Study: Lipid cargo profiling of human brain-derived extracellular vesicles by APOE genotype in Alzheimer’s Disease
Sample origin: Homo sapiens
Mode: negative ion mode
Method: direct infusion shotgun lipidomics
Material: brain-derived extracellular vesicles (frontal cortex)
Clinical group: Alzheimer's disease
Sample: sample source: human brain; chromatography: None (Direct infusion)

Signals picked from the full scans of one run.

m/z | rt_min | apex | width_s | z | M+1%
757.946 | 0.25 | 4.9e4 | 5 | - | -
764.558 | 0.25 | 4.8e4 | 3 | - | -
854.557 | 0.26 | 4.3e4 | 4 | - | -
669.298 | 0.29 | 4.8e4 | 6 | - | -
728.563 | 0.30 | 4.8e4 | 4 | - | -
881.503 | 0.31 | 4.9e4 | 5 | - | -
766.943 | 0.34 | 4.8e4 | 5 | - | -
618.955 | 0.37 | 4.6e4 | 4 | - | -
612.101 | 0.37 | 4.1e4 | 6 | - | -
660.556 | 0.38 | 4.8e4 | 5 | - | -
726.483 | 0.39 | 4.9e4 | 9 | - | -
813.514 | 0.39 | 4.7e4 | 6 | - | -
621.445 | 0.40 | 4.9e4 | 8 | - | -
741.507 | 0.44 | 4.7e4 | 4 | - | -
678.401 | 0.45 | 4.4e4 | 8 | - | -
768.959 | 0.47 | 4.8e4 | 4 | - | -
900.627 | 0.47 | 4.6e4 | 5 | - | -
575.446 | 0.49 | 4.0e4 | 5 | - | -
681.581 | 0.50 | 4.9e4 | 10 | - | -
943.431 | 0.50 | 4.6e4 | 5 | - | -
620.358 | 0.56 | 4.8e4 | 6 | - | -
664.349 | 0.57 | 4.2e4 | 3 | - | -
685.612 | 0.59 | 4.9e4 | 6 | - | -
866.932 | 0.59 | 4.8e4 | 4 | - | -
823.534 | 0.60 | 4.6e4 | 3 | - | -
872.844 | 0.61 | 4.8e4 | 8 | - | -
585.437 | 0.61 | 4.8e4 | 7 | - | -
854.557 | 0.63 | 4.9e4 | 6 | - | -
588.352 | 0.63 | 4.9e4 | 7 | - | -
762.508 | 0.63 | 4.8e4 | 6 | - | -
966.924 | 0.65 | 3.9e4 | 4 | - | -
558.316 | 0.66 | 4.6e4 | 5 | - | -
975.785 | 0.70 | 4.8e4 | 4 | - | -
736.953 | 0.71 | 4.5e4 | 3 | - | -
831.525 | 0.73 | 4.6e4 | 3 | - | -
762.509 | 0.76 | 4.6e4 | 9 | - | -
585.436 | 0.77 | 4.9e4 | 3 | - | -
558.316 | 0.77 | 4.9e4 | 5 | - | -
898.548 | 0.78 | 4.7e4 | 4 | - | -
672.883 | 0.78 | 4.5e4 | 3 | - | -
